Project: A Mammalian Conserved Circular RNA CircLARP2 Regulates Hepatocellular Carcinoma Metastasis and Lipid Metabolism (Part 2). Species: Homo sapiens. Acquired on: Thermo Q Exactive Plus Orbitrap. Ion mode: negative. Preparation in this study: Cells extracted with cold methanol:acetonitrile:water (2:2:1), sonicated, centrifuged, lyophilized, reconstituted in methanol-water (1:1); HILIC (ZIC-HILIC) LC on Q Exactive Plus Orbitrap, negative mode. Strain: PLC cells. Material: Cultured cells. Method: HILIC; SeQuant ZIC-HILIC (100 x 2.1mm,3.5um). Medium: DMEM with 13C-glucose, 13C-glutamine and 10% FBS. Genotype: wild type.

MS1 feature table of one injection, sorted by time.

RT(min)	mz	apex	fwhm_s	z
6.71	622.430	3.5e5	2	1
6.71	197.049	3.4e5	3	-
6.71	386.359	3.4e5	2	1
6.71	160.974	3.4e5	4	-
6.71	333.254	3.2e5	3	-
6.71	569.433	3.1e5	3	1
6.71	624.437	3.1e5	2	1
6.71	159.939	2.8e5	3	-
6.71	620.424	2.7e5	2	1
6.71	354.150	2.5e5	3	-
6.71	337.267	2.4e5	3	-
6.71	469.228	2.0e5	2	-
6.71	471.266	1.9e5	3	1
6.71	359.171	1.9e5	2	-
6.71	331.247	1.8e5	3	-
6.71	118.900	1.8e5	3	-
6.71	385.200	1.7e5	2	-
6.71	174.951	1.7e5	2	-
6.71	471.235	1.7e5	3	-
6.71	114.934	9.5e5	3	-
6.71	527.182	5.4e5	4	1
6.71	113.926	4.0e5	4	-
6.71	335.261	3.4e5	3	-
6.71	559.399	3.2e5	3	1
6.71	571.439	2.8e5	3	1
6.71	613.398	2.6e5	3	1
6.71	606.436	2.4e5	2	1
6.71	412.196	1.9e5	3	-
6.71	114.949	1.7e5	3	-
6.72	403.163	7.8e5	4	1
6.72	459.195	7.5e5	3	1
6.72	159.979	4.0e5	9	-
6.72	595.170	3.5e5	4	-
6.72	442.166	2.5e5	3	-
6.72	415.204	1.9e5	4	1
6.72	493.245	1.8e5	7	-
6.72	567.426	1.7e5	3	-
6.73	299.259	4.7e5	3	1
6.73	384.161	3.2e5	5	-
6.74	539.139	2.2e5	2	-
6.74	490.330	2.1e5	4	-
6.74	663.158	2.1e5	4	-
6.74	230.869	1.8e5	9	-
6.74	184.916	1.7e5	4	-
6.74	194.924	2.9e5	3	-
6.74	260.916	2.8e5	2	-
6.74	470.881	1.7e5	2	-
6.75	452.923	8.5e5	2	1
6.75	192.929	7.0e5	2	-
6.75	190.928	5.7e5	3	-
6.75	328.904	5.5e5	2	-
6.75	520.910	5.1e5	2	-
6.75	306.919	4.9e5	2	-
6.75	396.891	4.9e5	2	-
6.75	334.906	4.8e5	2	1
6.75	146.923	4.6e5	3	-
6.75	402.894	3.5e5	2	1
6.75	374.906	2.6e5	2	-
6.75	588.898	2.5e5	2	-
6.75	394.890	2.4e5	2	-
6.75	330.899	2.2e5	2	-
6.75	398.886	2.1e5	2	-
6.75	188.903	2.0e5	3	-
6.75	326.903	2.0e5	2	-
6.75	148.919	1.7e5	3	-
6.75	308.916	1.7e5	2	-
6.75	198.931	1.1e6	3	-
6.75	377.273	5.8e5	73	-
6.75	238.932	5.1e5	3	-
6.75	266.919	2.9e5	3	-
6.75	104.954	1.7e5	3	-
6.76	525.379	6.4e5	2	1
6.76	565.154	1.7e5	2	-
6.76	148.061	6.9e5	16	-
6.78	134.894	8.5e5	3	-
6.78	136.891	2.4e5	4	-
6.79	291.282	1.0e6	3	1
6.79	297.302	8.0e5	3	1
6.79	553.198	7.8e5	4	1
6.79	429.179	7.5e5	5	1
6.79	426.171	7.5e5	2	-
6.79	289.275	6.0e5	2	1
6.79	199.851	4.8e5	9	-
6.79	395.220	3.9e5	2	1
6.79	946.924	3.5e5	6	-
6.79	653.474	3.4e5	3	1
6.79	398.171	3.2e5	3	-
6.79	397.227	2.7e5	3	-
6.79	459.327	2.4e5	2	1
6.79	159.939	2.4e5	2	-
6.79	363.283	2.2e5	2	-
6.79	101.924	2.1e5	4	-
6.79	361.276	2.0e5	3	-
6.79	285.262	1.8e5	3	-
6.79	662.422	8.8e5	2	1
6.79	469.284	8.5e5	5	1
6.79	646.427	8.2e5	2	1
6.79	160.935	7.8e5	3	-
6.79	400.147	7.7e5	2	1
6.79	114.934	7.4e5	3	-
